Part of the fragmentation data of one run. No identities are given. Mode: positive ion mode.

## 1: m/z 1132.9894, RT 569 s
- 89.0610[44]
- 115.0770[26]
- 117.0378[11]
- 119.0539[91]
- 120.0566[10]
- 133.0866[84]
- 145.0680[17]
- 147.0479[77]
- 159.1018[21]
- 163.0788[47]
- 164.0819[14]
- 167.0562[19]
- 175.0946[10]
- 177.1133[56]
- 187.1160[14]
- 189.0925[55]
- 191.0737[12]
- 203.1303[18]
- 205.1272[23]
- 207.1056[100]
- 208.1068[17]
- 221.0873[10]
- 221.1378[14]
- 225.0427[12]
- 231.1404[15]
- 233.1208[15]
- 239.0955[22]
- 251.1312[73]
- 295.0945[10]
- 295.1560[19]
- 299.0589[16]
- 355.0752[20]
- 357.0655[12]
- 469.2879[12]
- 513.3017[10]
- 515.2911[12]

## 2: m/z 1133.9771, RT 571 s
- 87.0466[13]
- 89.0619[50]
- 115.0766[14]
- 119.0531[62]
- 121.0331[11]
- 131.0695[18]
- 133.0876[74]
- 145.0685[17]
- 147.0474[66]
- 149.0463[15]
- 159.1030[15]
- 163.0788[50]
- 165.0594[21]
- 167.0567[28]
- 177.1140[43]
- 187.1153[11]
- 189.0946[27]
- 191.0757[13]
- 205.1240[15]
- 207.1049[100]
- 223.0639[13]
- 225.0429[14]
- 233.1194[20]
- 239.0973[28]
- 251.1303[56]
- 252.1368[15]
- 277.1419[12]
- 295.1563[14]
- 299.0618[27]
- 300.0665[11]
- 337.2090[11]
- 339.1850[11]
- 355.0703[15]
- 359.0298[15]
- 513.3032[11]
- 557.3390[16]

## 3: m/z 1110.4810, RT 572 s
- 89.0617[33]
- 115.0727[8]
- 119.0532[40]
- 121.0357[11]
- 133.0869[97]
- 134.0914[13]
- 145.0687[18]
- 147.0482[100]
- 148.0514[18]
- 159.1009[14]
- 163.0792[66]
- 165.0607[12]
- 167.0570[26]
- 177.1118[30]
- 187.1171[9]
- 189.0955[27]
- 191.0717[16]
- 205.1252[12]
- 207.1053[86]
- 208.1052[21]
- 223.0693[9]
- 233.1201[15]
- 239.0951[26]
- 251.1307[36]
- 252.1319[15]
- 277.1406[11]
- 285.0035[10]
- 293.1796[17]
- 295.1562[16]
- 299.0601[21]
- 309.1881[11]
- 355.0747[18]
- 359.0306[9]
- 383.2102[9]
- 469.2812[9]
- 1110.4816[16]

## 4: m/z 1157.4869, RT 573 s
- 77.0070[11]
- 115.0786[17]
- 119.0534[52]
- 133.0860[100]
- 134.0890[18]
- 145.0697[15]
- 147.0490[66]
- 148.0500[12]
- 149.0482[11]
- 159.1039[15]
- 163.0800[55]
- 164.0790[25]
- 165.0569[13]
- 165.0735[18]
- 167.0564[19]
- 177.1122[66]
- 189.0966[31]
- 191.0752[20]
- 195.0548[11]
- 203.1275[15]
- 207.1054[82]
- 221.1368[17]
- 225.0423[13]
- 233.1219[17]
- 239.0967[22]
- 251.1309[64]
- 295.1061[16]
- 299.0631[22]
- 313.1637[11]
- 355.0719[18]
- 381.2255[10]
- 425.2611[10]
- 569.3067[11]
- 645.3828[13]
- 1155.9757[11]
- 1157.4785[46]

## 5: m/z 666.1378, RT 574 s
- 117.0915[4]
- 118.0898[3]
- 133.0839[3]
- 155.1032[4]
- 175.1319[12]
- 217.1880[3]
- 233.1809[4]
- 255.1594[6]
- 302.7125[3]
- 309.2822[6]
- 310.2737[3]
- 311.2942[100]
- 312.2960[25]
- 313.1644[4]
- 313.1997[4]
- 321.1689[4]
- 331.2072[4]
- 339.3303[5]
- 378.2250[3]
- 389.9055[3]
- 393.7449[3]
- 429.2870[5]
- 447.2908[4]
- 465.2893[3]
- 496.3190[3]
- 533.3337[5]
- 538.8616[3]
- 550.6346[4]
- 583.4025[3]
- 589.3734[3]
- 621.4165[4]
- 663.3133[3]
- 664.6204[6]

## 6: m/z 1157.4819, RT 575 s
- 89.0612[39]
- 115.0789[14]
- 119.0526[30]
- 131.0129[9]
- 133.0876[100]
- 145.0686[19]
- 147.0472[39]
- 148.0517[17]
- 159.1013[38]
- 163.0787[75]
- 165.0582[18]
- 167.0568[20]
- 175.0987[11]
- 177.1120[46]
- 179.1137[11]
- 187.1183[9]
- 189.0958[20]
- 191.0771[16]
- 203.1272[13]
- 205.1299[13]
- 207.1053[94]
- 208.1098[11]
- 221.1388[20]
- 225.0460[10]
- 231.1402[15]
- 233.1200[19]
- 239.0963[16]
- 240.0975[15]
- 251.1321[45]
- 252.1325[11]
- 295.1547[24]
- 299.0583[17]
- 313.1680[10]
- 355.0698[22]
- 513.3100[14]
- 1157.4854[20]

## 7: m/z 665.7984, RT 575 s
- 87.0470[7]
- 117.0915[4]
- 163.0724[6]
- 175.1347[10]
- 195.9715[4]
- 231.9523[5]
- 234.1807[4]
- 250.2673[4]
- 255.1532[5]
- 258.1376[5]
- 262.2497[5]
- 281.1476[5]
- 309.1283[4]
- 309.2750[7]
- 309.9600[4]
- 311.2939[100]
- 312.2990[16]
- 313.2991[6]
- 371.2552[4]
- 389.2491[5]
- 423.7714[6]
- 437.7826[4]
- 446.2734[4]
- 487.3246[5]
- 505.3494[5]
- 563.3840[4]
- 591.3427[5]
- 607.3595[4]
- 621.4206[7]

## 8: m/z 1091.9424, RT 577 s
- 75.0268[18]
- 87.0466[18]
- 89.0616[26]
- 115.0741[14]
- 119.0523[56]
- 121.0331[23]
- 133.0869[100]
- 134.0902[14]
- 143.0886[15]
- 147.0477[94]
- 159.1055[17]
- 163.0796[47]
- 165.0567[13]
- 167.0595[22]
- 177.1108[27]
- 189.0940[23]
- 190.0973[17]
- 191.0737[22]
- 195.0492[13]
- 205.1298[13]
- 207.1054[73]
- 208.1045[38]
- 225.0458[18]
- 231.1350[17]
- 239.0921[24]
- 241.0970[13]
- 251.1303[56]
- 276.1281[13]
- 285.0107[18]
- 286.0168[14]
- 295.1563[14]
- 299.0652[17]
- 313.1566[13]
- 357.0647[13]
- 359.0351[13]
- 427.2374[13]

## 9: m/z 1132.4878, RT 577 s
- 75.0285[12]
- 89.0610[40]
- 103.0156[12]
- 115.0771[44]
- 117.0890[13]
- 119.0537[80]
- 131.0733[13]
- 133.0867[85]
- 145.0713[14]
- 147.0476[68]
- 159.1030[31]
- 163.0795[65]
- 164.0789[13]
- 165.0632[17]
- 167.0548[19]
- 175.0957[17]
- 177.1135[51]
- 189.0950[24]
- 191.0772[16]
- 207.1048[100]
- 221.1396[19]
- 225.0415[16]
- 233.1227[25]
- 239.0968[36]
- 249.1508[15]
- 251.1302[63]
- 252.1334[13]
- 265.1678[13]
- 275.1747[12]
- 295.1574[23]
- 299.0666[26]
- 339.1849[17]
- 355.0689[19]
- 427.2377[14]
- 469.2809[13]
- 1132.4945[12]

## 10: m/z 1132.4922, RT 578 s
- 87.0455[10]
- 89.0597[19]
- 115.0765[12]
- 119.0542[53]
- 120.0512[11]
- 133.0861[100]
- 145.0681[20]
- 147.0482[49]
- 148.0487[10]
- 149.0469[16]
- 159.1041[16]
- 163.0790[45]
- 164.0797[9]
- 165.0591[14]
- 167.0540[17]
- 177.1124[32]
- 187.1143[9]
- 189.0938[19]
- 191.0756[8]
- 195.0515[9]
- 207.1056[90]
- 208.1067[18]
- 221.0848[9]
- 221.1383[8]
- 223.0659[12]
- 225.0417[14]
- 233.1201[18]
- 239.0933[21]
- 240.0952[14]
- 251.1312[33]
- 295.1568[20]
- 299.0649[13]
- 355.0726[17]
- 359.0276[17]
- 426.2534[12]
- 469.2798[11]

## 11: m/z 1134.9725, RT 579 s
- 89.0615[31]
- 115.0769[15]
- 119.0526[54]
- 120.0536[9]
- 121.0326[9]
- 133.0870[79]
- 134.0923[13]
- 145.0693[10]
- 147.0487[100]
- 148.0508[9]
- 149.0435[8]
- 159.1004[12]
- 163.0795[53]
- 167.0567[19]
- 177.1138[29]
- 189.0943[13]
- 191.0750[12]
- 207.1055[63]
- 208.1054[11]
- 209.1082[14]
- 221.1380[16]
- 225.0443[16]
- 231.1421[8]
- 233.1177[17]
- 239.0954[19]
- 249.1533[11]
- 251.1331[55]
- 252.1368[10]
- 265.1678[10]
- 295.1547[21]
- 299.0589[16]
- 339.1879[9]
- 355.0692[13]
- 359.0331[11]
- 515.2966[11]
- 1134.9750[11]

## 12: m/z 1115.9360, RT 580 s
- 75.0280[9]
- 89.0609[24]
- 90.0644[7]
- 119.0535[19]
- 121.0485[11]
- 133.0883[51]
- 145.0698[9]
- 147.0482[18]
- 159.1026[10]
- 163.0809[38]
- 167.0551[13]
- 177.1120[15]
- 189.0937[22]
- 190.0944[11]
- 191.0748[9]
- 207.1049[46]
- 209.1059[8]
- 221.1387[11]
- 225.0449[13]
- 225.1126[7]
- 226.0419[9]
- 233.1214[15]
- 233.1677[9]
- 234.1238[7]
- 240.0944[10]
- 241.0919[13]
- 251.1295[27]
- 322.1761[8]
- 355.0716[8]
- 513.3033[8]
- 1112.4718[8]
- 1112.9596[8]
- 1113.4548[9]
- 1113.9590[17]
- 1114.4359[30]
- 1115.9331[100]

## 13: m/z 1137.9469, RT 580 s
- 89.0604[44]
- 115.0755[15]
- 119.0534[76]
- 133.0891[100]
- 144.9359[13]
- 145.0674[13]
- 147.0487[67]
- 148.0535[24]
- 149.0439[16]
- 159.1011[14]
- 163.0771[28]
- 164.0797[17]
- 167.0570[29]
- 177.1122[51]
- 189.0954[28]
- 191.0755[20]
- 207.1047[58]
- 224.1272[21]
- 225.0420[31]
- 231.1433[15]
- 233.1219[32]
- 239.0920[27]
- 239.1483[15]
- 251.1333[63]
- 295.1580[15]
- 299.0612[18]
- 309.1894[14]
- 339.1832[20]
- 429.0982[13]
- 511.1887[14]
- 513.3035[14]
- 1134.9615[23]
- 1135.4490[14]
- 1135.5028[17]
- 1135.9591[22]
- 1137.9493[98]

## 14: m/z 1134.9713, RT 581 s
- 87.0452[32]
- 89.0611[43]
- 115.0773[21]
- 119.0535[66]
- 120.0535[11]
- 133.0865[100]
- 134.0928[10]
- 145.0693[20]
- 147.0471[63]
- 148.0528[9]
- 149.0440[9]
- 159.1017[15]
- 163.0785[50]
- 165.0597[20]
- 167.0548[21]
- 175.0925[16]
- 177.1133[39]
- 187.1161[10]
- 189.0953[24]
- 207.1052[63]
- 208.1088[19]
- 209.1063[9]
- 221.1373[18]
- 233.1203[25]
- 239.0974[22]
- 239.1299[10]
- 251.1317[45]
- 252.1361[12]
- 277.1440[9]
- 295.1552[11]
- 299.0642[10]
- 300.0594[12]
- 355.0744[12]
- 359.0249[12]
- 469.2741[10]
- 1134.9598[16]

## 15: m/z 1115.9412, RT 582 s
- 89.0610[30]
- 115.0766[21]
- 117.0726[10]
- 119.0533[69]
- 133.0874[51]
- 145.0678[20]
- 146.0688[16]
- 147.0486[47]
- 148.0477[13]
- 149.0443[14]
- 163.0784[46]
- 164.0814[28]
- 165.0569[23]
- 167.0557[19]
- 175.0954[10]
- 177.1120[34]
- 189.0938[21]
- 190.0990[11]
- 195.0554[10]
- 205.1299[12]
- 207.1073[31]
- 208.1061[28]
- 221.0872[14]
- 233.1195[13]
- 239.0963[24]
- 251.1314[39]
- 252.1349[11]
- 281.0526[12]
- 295.1581[10]
- 299.0599[18]
- 300.0605[10]
- 339.1758[12]
- 355.0669[11]
- 1112.4452[14]
- 1113.9586[11]
- 1115.9270[100]

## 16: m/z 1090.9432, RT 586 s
- 77.0072[21]
- 89.0599[52]
- 119.0531[58]
- 120.0542[13]
- 133.0875[80]
- 134.0931[16]
- 145.0691[15]
- 147.0485[100]
- 148.0534[18]
- 149.0443[17]
- 159.1043[22]
- 163.0797[62]
- 164.0821[23]
- 165.0582[21]
- 167.0570[27]
- 177.1142[54]
- 187.1148[19]
- 189.0950[24]
- 191.0896[15]
- 207.1067[84]
- 208.1113[13]
- 221.1379[16]
- 225.0442[13]
- 233.1217[30]
- 239.0957[19]
- 239.1519[15]
- 240.0963[23]
- 251.1310[60]
- 295.1022[13]
- 295.1578[14]
- 296.1625[14]
- 299.0641[17]
- 325.0819[14]
- 355.0714[16]
- 513.3059[14]
- 1090.9398[24]

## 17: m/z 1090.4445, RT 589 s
- 89.0609[31]
- 115.0775[13]
- 119.0529[82]
- 120.0537[13]
- 133.0872[100]
- 145.0686[12]
- 147.0477[88]
- 149.0475[20]
- 159.0997[18]
- 160.1081[13]
- 163.0787[75]
- 164.0804[17]
- 165.0594[15]
- 167.0572[15]
- 175.0962[13]
- 177.1150[56]
- 189.0932[48]
- 205.1263[17]
- 207.1064[79]
- 208.1037[31]
- 221.0855[12]
- 225.0425[19]
- 233.1224[13]
- 239.0956[37]
- 240.0973[13]
- 246.1353[16]
- 251.1310[77]
- 295.1537[23]
- 299.0632[18]
- 337.2051[14]
- 339.1807[18]
- 359.0320[21]
- 427.2419[15]
- 469.2794[19]
- 513.2988[14]
- 1090.4377[13]

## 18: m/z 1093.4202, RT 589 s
- 89.0602[28]
- 103.0241[10]
- 117.0938[10]
- 119.0524[57]
- 121.0324[17]
- 131.0517[10]
- 133.0878[55]
- 134.0883[12]
- 145.0686[12]
- 147.0481[35]
- 148.0480[10]
- 159.1010[10]
- 163.0781[39]
- 165.0564[10]
- 177.1120[37]
- 187.1122[9]
- 189.0988[18]
- 207.1075[31]
- 207.1895[8]
- 208.1067[16]
- 221.1375[11]
- 233.1181[16]
- 239.0996[11]
- 251.1306[22]
- 252.1334[10]
- 266.2248[9]
- 293.1774[9]
- 299.0631[13]
- 355.0682[16]
- 417.1521[8]
- 469.2799[14]
- 895.1776[10]
- 1090.4653[14]
- 1090.9333[20]
- 1091.4344[15]
- 1093.4229[100]

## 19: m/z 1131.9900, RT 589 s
- 89.0608[58]
- 115.0766[35]
- 117.0743[12]
- 119.0530[63]
- 133.0876[100]
- 147.0477[82]
- 148.0507[15]
- 159.1023[26]
- 163.0801[91]
- 165.0599[9]
- 166.0639[10]
- 167.0579[15]
- 177.1130[48]
- 187.1194[13]
- 188.1155[9]
- 189.0934[36]
- 191.0736[12]
- 195.0525[12]
- 207.1052[75]
- 208.1076[10]
- 221.0829[12]
- 221.1366[9]
- 223.0659[9]
- 225.0445[14]
- 233.1214[23]
- 239.0959[26]
- 249.1538[11]
- 251.1300[52]
- 252.1325[11]
- 295.1568[32]
- 299.0635[21]
- 339.1786[15]
- 425.2548[17]
- 426.2757[9]
- 429.0832[11]
- 557.3245[12]

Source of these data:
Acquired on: maXis
Method: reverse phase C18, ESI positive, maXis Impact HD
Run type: blank
Study: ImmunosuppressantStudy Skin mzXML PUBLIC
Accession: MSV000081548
